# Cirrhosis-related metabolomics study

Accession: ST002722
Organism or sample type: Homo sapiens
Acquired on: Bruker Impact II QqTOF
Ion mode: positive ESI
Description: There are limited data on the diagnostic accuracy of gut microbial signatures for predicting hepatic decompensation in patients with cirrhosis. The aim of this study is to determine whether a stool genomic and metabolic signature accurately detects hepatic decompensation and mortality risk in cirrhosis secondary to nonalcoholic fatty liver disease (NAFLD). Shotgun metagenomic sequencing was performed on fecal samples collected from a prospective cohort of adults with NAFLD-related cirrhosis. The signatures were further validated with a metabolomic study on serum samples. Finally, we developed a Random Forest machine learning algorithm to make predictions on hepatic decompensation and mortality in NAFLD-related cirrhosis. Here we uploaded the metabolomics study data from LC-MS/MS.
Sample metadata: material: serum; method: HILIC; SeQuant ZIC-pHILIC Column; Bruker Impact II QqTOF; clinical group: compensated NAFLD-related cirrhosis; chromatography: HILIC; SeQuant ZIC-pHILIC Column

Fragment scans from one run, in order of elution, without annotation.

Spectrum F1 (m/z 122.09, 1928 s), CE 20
122.10/100

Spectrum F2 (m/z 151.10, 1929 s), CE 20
150.10/100

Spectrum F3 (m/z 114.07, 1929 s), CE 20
70.07/98 114.07/100

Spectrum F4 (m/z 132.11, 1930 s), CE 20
86.10/100

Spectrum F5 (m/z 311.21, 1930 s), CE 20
91.06/100 311.21/60

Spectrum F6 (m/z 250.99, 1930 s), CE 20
196.97/48 223.98/97 241.99/100 250.99/52

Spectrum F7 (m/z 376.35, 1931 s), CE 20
341.31/100

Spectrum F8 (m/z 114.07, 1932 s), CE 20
70.07/71 114.07/100

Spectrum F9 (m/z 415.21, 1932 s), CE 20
119.09/100

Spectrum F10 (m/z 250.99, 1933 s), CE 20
196.97/66 223.98/100 241.99/72 250.99/47

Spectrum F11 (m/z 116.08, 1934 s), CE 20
70.07/42 72.08/100

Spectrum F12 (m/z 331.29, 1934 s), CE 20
91.06/100 149.03/59

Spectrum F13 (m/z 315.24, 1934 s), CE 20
91.06/100 315.24/57

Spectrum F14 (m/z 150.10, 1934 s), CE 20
150.10/100

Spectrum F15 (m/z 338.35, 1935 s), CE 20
90.06/55 338.35/100

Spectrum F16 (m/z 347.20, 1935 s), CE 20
95.09/100

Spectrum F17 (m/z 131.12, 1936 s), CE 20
86.10/100

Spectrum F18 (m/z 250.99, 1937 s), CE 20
196.97/74 223.98/100 241.99/79 250.99/51

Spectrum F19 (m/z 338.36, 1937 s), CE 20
90.06/89 338.35/100

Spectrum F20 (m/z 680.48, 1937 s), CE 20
607.40/20 608.41/12 663.47/100 664.47/53 665.47/11

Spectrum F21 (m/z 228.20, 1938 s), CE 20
67.06/40 81.07/39 95.09/100 109.11/42

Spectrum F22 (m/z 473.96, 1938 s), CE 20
464.96/72 473.96/100

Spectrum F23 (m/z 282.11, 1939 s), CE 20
73.03/100

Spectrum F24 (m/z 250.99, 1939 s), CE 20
196.97/62 223.98/100 241.99/58 250.99/44

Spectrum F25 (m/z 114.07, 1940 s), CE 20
70.07/100 114.07/96

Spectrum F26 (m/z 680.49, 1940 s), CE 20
607.40/16 608.41/10 663.46/100 664.47/43 665.47/10

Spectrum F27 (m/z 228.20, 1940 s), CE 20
67.06/36 81.07/54 95.09/100 109.11/39

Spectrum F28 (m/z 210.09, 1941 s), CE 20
168.08/100

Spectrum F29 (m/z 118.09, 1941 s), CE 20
72.08/100

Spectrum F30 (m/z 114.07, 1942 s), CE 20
70.07/73 114.07/100

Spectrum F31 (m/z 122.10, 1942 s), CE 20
122.10/100

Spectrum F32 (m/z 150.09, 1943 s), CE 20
150.10/100

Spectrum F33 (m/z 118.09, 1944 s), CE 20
72.08/100

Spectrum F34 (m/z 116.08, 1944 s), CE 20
70.07/30 72.08/100 114.07/18

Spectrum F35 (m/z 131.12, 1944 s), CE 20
86.10/100

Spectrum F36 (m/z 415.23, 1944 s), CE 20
119.09/100

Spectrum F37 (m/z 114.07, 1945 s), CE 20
70.07/100 114.07/98

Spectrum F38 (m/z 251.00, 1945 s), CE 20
196.97/69 223.98/100 242.00/95 250.99/39

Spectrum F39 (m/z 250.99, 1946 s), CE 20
196.97/51 223.98/100 241.99/96 250.99/50

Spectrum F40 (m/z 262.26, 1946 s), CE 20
262.26/100

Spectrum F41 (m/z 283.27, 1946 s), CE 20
282.11/100

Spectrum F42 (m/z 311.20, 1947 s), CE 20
91.06/100 149.03/25 311.21/43

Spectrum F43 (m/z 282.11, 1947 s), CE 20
73.03/100 282.11/94

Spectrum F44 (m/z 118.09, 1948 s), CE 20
72.08/100

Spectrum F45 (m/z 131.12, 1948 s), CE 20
86.10/100

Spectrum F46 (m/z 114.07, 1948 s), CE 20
70.07/100 114.07/80

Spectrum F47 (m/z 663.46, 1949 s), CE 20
663.46/100

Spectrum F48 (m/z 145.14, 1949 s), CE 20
98.10/100

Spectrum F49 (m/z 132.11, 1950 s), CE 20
86.10/100

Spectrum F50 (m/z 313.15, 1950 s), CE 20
91.06/100 149.03/31 297.29/21 311.21/22

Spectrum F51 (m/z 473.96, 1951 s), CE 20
473.97/100

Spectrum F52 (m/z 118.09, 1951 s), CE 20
72.08/100

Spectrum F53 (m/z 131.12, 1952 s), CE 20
86.10/100

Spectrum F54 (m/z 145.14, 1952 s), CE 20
98.10/100

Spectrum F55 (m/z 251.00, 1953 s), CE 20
196.97/82 223.98/100 241.99/100 250.99/48

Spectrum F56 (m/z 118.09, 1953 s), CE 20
72.08/100

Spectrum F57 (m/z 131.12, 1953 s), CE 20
86.10/100 89.08/30

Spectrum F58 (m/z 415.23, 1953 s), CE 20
119.09/100

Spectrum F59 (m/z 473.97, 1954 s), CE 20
464.96/68 473.96/100

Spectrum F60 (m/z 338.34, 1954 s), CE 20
90.06/100 338.34/69

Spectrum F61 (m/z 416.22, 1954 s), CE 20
119.09/100

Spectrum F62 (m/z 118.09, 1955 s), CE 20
72.08/100

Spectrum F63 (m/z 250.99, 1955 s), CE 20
196.97/60 223.98/79 241.99/100 250.99/34

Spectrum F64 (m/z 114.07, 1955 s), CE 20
70.07/100 114.07/56

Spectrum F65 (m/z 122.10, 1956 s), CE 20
122.10/100

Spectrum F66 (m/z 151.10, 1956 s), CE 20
150.10/100

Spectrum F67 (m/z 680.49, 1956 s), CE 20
607.40/22 663.46/100 664.47/43 665.47/13

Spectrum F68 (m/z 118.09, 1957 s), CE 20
72.08/100

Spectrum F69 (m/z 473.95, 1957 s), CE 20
464.96/69 473.97/100

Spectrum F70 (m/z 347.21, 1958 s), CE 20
313.28/100

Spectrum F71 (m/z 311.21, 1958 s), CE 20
91.06/100 149.03/44 311.21/28

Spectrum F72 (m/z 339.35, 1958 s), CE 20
90.06/100

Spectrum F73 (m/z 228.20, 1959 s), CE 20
81.07/42 95.09/100 109.11/41

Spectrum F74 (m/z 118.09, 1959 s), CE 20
72.08/100

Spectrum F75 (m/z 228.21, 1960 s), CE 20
95.09/100

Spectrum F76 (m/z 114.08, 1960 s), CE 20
70.07/100 114.07/57

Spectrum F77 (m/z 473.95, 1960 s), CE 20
464.96/90 473.96/100

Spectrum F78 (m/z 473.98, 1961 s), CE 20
464.96/100 473.97/100

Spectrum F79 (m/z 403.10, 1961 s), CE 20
385.09/69 403.10/100

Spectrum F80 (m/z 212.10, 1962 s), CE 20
212.10/100

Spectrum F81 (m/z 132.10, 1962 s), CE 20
84.08/31 86.10/100

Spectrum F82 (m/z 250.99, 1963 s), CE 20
196.97/55 223.98/100 241.99/78 250.99/51

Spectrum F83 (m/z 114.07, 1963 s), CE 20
70.07/96 114.07/100

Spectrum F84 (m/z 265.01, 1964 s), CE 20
223.98/78 241.99/55 250.99/100 251.99/30

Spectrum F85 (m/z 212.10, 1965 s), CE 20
212.10/100

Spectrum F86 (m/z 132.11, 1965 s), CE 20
86.10/100

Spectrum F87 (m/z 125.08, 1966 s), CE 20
82.07/100 125.08/100

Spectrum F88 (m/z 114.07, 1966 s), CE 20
70.07/95 114.07/100

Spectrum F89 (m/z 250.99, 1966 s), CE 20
196.97/62 223.98/100 241.99/74 250.99/48

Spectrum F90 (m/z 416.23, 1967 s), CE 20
119.09/100

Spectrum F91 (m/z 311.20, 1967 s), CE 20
91.06/100 149.03/41 311.21/29
